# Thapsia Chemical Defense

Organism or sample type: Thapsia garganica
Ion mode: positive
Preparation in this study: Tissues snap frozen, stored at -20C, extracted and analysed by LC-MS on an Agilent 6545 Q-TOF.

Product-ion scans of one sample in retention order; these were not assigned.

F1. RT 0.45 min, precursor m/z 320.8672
122.9240 100
122.9517 6
122.9684 4
122.9937 1
123.0980 4
123.1591 5
148.1335 2
236.9042 13
237.0839 1

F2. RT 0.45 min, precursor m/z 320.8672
63.6145 7
122.9224 100
123.2928 5
123.3964 4
123.5462 10

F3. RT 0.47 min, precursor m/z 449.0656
150.9780 6
166.9585 3
187.2231 2
203.0504 3
226.9795 3
329.6596 1
365.1062 67
366.1089 5
366.1355 2
366.7827 2
369.8615 3
379.6670 1
381.0794 100
381.1825 3
381.2033 2
381.7655 2
381.8611 3
381.9557 3
382.8586 2
384.7226 2
403.0571 12
449.0632 3

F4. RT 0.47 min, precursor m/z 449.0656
61.9607 13
98.0570 100
98.1065 2
113.9264 24
203.0509 41

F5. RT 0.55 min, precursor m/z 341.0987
58.0638 100
125.0576 76
175.0384 26
243.7978 11

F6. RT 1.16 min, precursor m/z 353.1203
98.0673 94
98.0912 9
98.1221 5
214.0180 100
227.8899 36
227.9087 9
227.9602 3

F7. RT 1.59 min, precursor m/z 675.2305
99.0066 19
120.0803 20
138.0906 21
161.0935 22
200.0813 19
288.0887 21
425.0638 19
507.1701 26
511.1609 23
511.1878 18
512.1691 65
516.1555 18
521.1811 22
525.1772 52
539.1887 27
571.1816 100
572.1847 28
573.1858 26
584.1876 48
585.1958 60
597.1906 24
603.2090 24

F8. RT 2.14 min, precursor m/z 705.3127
278.1425 6
504.2115 6
553.2366 5
554.2476 39
554.6064 4
554.7520 3
555.3141 3
597.3124 7
598.2565 3
607.2916 3
629.7086 8
638.1722 2
641.2583 30
642.2646 4
648.2756 3
663.2589 7
673.2844 8
673.7499 4
687.2672 3
688.4454 6
697.3002 3
705.3114 100

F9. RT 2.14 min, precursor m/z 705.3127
180.1017 6
243.1460 7
300.1484 9
329.1469 8
405.2237 5
416.6944 9
429.1283 5
459.3087 10
504.2115 22
543.2860 5
552.2320 17
553.2405 29
554.2506 100
554.4829 5
555.2489 9
567.2242 7
587.2087 6
641.2598 46
642.2563 6
663.2654 11
687.2549 5
687.3076 5

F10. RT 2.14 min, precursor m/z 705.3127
243.1234 56
285.1630 42
291.0396 48
297.1569 52
313.1204 45
432.1573 56
444.1330 56
454.1758 48
460.1830 100
466.1974 47
471.1812 52
489.1872 48
494.2262 35
504.2084 70
522.2288 47
534.2223 56
538.2189 62
553.2412 63
554.2412 32
557.2130 33
641.2686 58
645.2411 31

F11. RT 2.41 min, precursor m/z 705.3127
140.0677 2
348.1825 3
495.5029 1
538.2159 1
552.2322 7
553.2374 6
554.2480 36
554.3350 1
555.2585 2
612.2281 2
623.2371 1
641.2601 36
641.3418 2
641.5553 2
642.2619 4
655.2678 1
668.3149 1
673.2833 21
682.3985 3
687.2599 3
696.8372 2
705.3134 100

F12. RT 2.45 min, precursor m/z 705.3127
86.0949 3
273.1585 2
293.2047 2
470.2594 2
504.2141 26
531.2085 3
533.2687 4
536.2382 4
552.2296 18
553.2427 18
554.2495 56
555.2568 3
581.2360 4
591.2186 4
621.2294 3
623.2516 4
641.2603 100
641.8044 2
642.2595 6
648.3709 3
673.2925 5
705.3156 4

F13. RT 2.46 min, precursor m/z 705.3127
152.1055 11
460.1876 11
488.1830 18
503.2111 11
504.2125 100
521.2133 10
522.2234 12
531.2010 14
535.2289 15
536.2358 14
537.2098 10
537.2481 12
538.2192 26
539.2300 11
549.2114 11
552.2303 15
553.2413 24
554.2486 26
563.2289 16
591.2206 13
623.2463 10
641.2606 52

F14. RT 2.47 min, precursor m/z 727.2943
43.0540 7
181.1185 7
367.1436 4
428.2433 4
489.1855 3
516.2062 5
560.2006 8
575.2237 100
575.7794 3
576.2284 25
577.2433 3
591.2256 2
603.1877 3
627.2354 5
639.5588 6
663.2345 3
677.2448 4
694.2219 3
695.2756 5
709.2448 7
723.1978 2
727.2919 58

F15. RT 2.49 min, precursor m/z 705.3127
239.1777 31
258.1089 33
281.1856 22
313.2731 20
407.2386 27
418.1714 18
430.1763 40
467.2065 24
488.1808 37
494.1514 19
504.2141 100
531.2028 23
538.2192 20
539.2245 20
549.2330 30
552.2340 47
553.2451 61
554.2494 48
563.2274 32
581.2390 20
595.1866 18
598.2546 26

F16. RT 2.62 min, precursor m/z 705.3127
245.1171 5
443.1607 5
476.2162 4
504.2126 50
506.2921 3
522.2236 3
526.2538 4
552.2341 10
553.2407 40
553.8329 3
554.1534 4
554.2499 100
555.2519 6
591.2219 9
598.2512 8
623.2489 7
641.2604 76
642.2577 7
655.2743 4
673.2853 13
687.2620 7
705.3093 16

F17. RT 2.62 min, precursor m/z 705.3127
253.1317 9
360.1682 8
445.1627 8
448.2160 8
449.2031 9
484.1955 8
488.1792 26
494.2291 18
504.2133 100
506.1965 9
507.2008 11
521.2089 11
522.2184 18
536.2374 13
538.2180 30
552.2359 21
553.2440 8
554.2524 15
581.2345 8
583.2151 9
591.2261 14
641.2584 22

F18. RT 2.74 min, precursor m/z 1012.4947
111.0418 3
179.0828 2
249.0896 2
267.0988 1
267.1348 2
327.1573 19
328.1602 10
355.1514 7
356.1532 3
415.1738 3
416.1740 3
517.2416 100
518.2452 100
519.2478 3
1012.4965 40

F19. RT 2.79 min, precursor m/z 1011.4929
83.0098 1
111.0405 3
249.0889 2
327.1562 13
355.1508 4
415.1733 3
517.2407 100
518.2446 5
1011.4916 19

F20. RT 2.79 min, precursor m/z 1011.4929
83.0098 57
83.0557 2
111.0046 11
111.0409 90
111.0953 3
129.0688 1
142.0782 1
157.1004 31
157.1650 1
179.0820 64
179.1489 2
180.0861 3
239.1042 9
249.0881 100
249.1627 2
267.0988 14
267.1345 14
327.1559 66
327.2469 1
355.1512 11
356.1547 1
415.1708 5

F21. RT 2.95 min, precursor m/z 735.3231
107.0444 10
268.1186 8
293.1281 8
297.1583 36
429.0925 8
444.1527 9
551.1948 7
552.2328 53
553.2410 11
573.4141 7
582.2385 30
583.2507 46
584.2598 100
639.2432 77
640.2494 9
641.2507 9
652.6464 8
666.5688 7
671.2708 73
703.3002 19
704.3016 9
717.2723 12

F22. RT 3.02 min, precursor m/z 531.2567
83.0099 9
111.0047 4
125.0571 48
125.1112 1
126.0599 1
157.1006 11
179.0828 29
180.0853 1
239.1043 7
249.0884 48
249.1636 1
250.0893 1
267.0984 16
281.1512 15
341.1727 100
341.2654 3
342.1766 6
351.1578 1
369.1663 12
370.1674 1
429.1876 5
531.2558 15

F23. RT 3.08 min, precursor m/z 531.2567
83.0097 23
101.0708 2
111.0043 16
111.0394 3
125.0566 67
125.1114 2
157.1007 54
157.1486 2
158.1007 5
162.0193 3
175.1443 3
179.0812 12
180.0867 6
249.0887 100
249.1673 2
250.0909 9
281.1489 3
328.1606 2
341.1730 22
342.1768 3
449.7808 5
499.2713 5

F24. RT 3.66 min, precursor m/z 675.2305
171.0790 2
200.1513 2
415.1725 1
485.1421 1
510.1816 1
557.2394 2
583.1826 5
601.2256 1
615.2114 1
621.3814 1
625.2267 2
630.1777 1
643.2015 53
643.3312 1
644.2007 8
645.3134 1
657.2228 4
657.2955 1
658.2260 3
661.1907 1
662.1991 1
675.2310 100

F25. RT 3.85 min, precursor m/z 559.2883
83.0097 6
111.0057 5
111.0411 33
112.0439 1
157.1008 8
179.0838 34
180.0853 2
239.1048 6
249.0885 27
250.0880 1
267.0981 12
267.1338 11
268.1384 1
327.1564 100
327.2236 3
327.2881 1
328.1595 5
355.1515 12
355.7284 2
415.1738 6
499.2648 2
559.2894 16

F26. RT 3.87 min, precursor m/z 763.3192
241.1343 10
254.1425 9
255.1458 16
265.1331 19
267.1485 9
269.1639 12
271.1811 14
281.1255 23
293.1267 21
295.1433 57
297.1597 100
313.0458 10
326.1622 10
343.0893 9
429.0887 14
525.1859 9
565.2062 18
597.2296 13
607.2199 22
627.2689 10
637.2640 9
671.2710 8

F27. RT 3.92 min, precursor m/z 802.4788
57.0330 2
86.0310 3
92.0409 3
93.0681 4
110.0303 4
140.0663 2
296.1479 4
298.1571 4
307.2234 3
308.2311 2
333.1980 4
443.1852 3
463.1478 4
491.2593 29
492.2630 17
524.2505 2
551.2764 2
552.2895 3
591.2934 2
640.4183 2
743.6458 2
802.4786 100

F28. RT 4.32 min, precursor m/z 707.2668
366.6509 2
495.2583 1
529.2043 1
539.2215 1
571.2197 3
572.2264 2
603.2592 1
615.2461 11
631.2327 1
648.2497 2
663.2652 1
670.7620 2
674.2592 96
675.2554 8
689.2478 13
690.2495 3
707.2653 100

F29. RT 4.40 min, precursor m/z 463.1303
73.0464 4
149.0443 27
167.0544 6
207.0311 8
223.0630 100
223.1213 5
223.1567 1
224.0642 3
259.0988 1
267.0000 2
281.0508 74
281.1146 2
281.1555 1
282.0521 3
297.0825 86
297.1641 2
298.0852 5
341.0186 4
355.0702 36
356.0689 3
371.1004 41
429.0909 8

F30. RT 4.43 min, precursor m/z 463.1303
73.0459 17
133.0126 2
149.0445 23
191.0009 1
207.0313 30
208.0335 2
223.0632 75
223.1382 3
224.0656 4
265.0201 2
266.9987 14
281.0508 100
281.1317 3
282.0501 8
297.0815 6
341.0169 6
355.0695 34
356.0698 2
371.0971 1
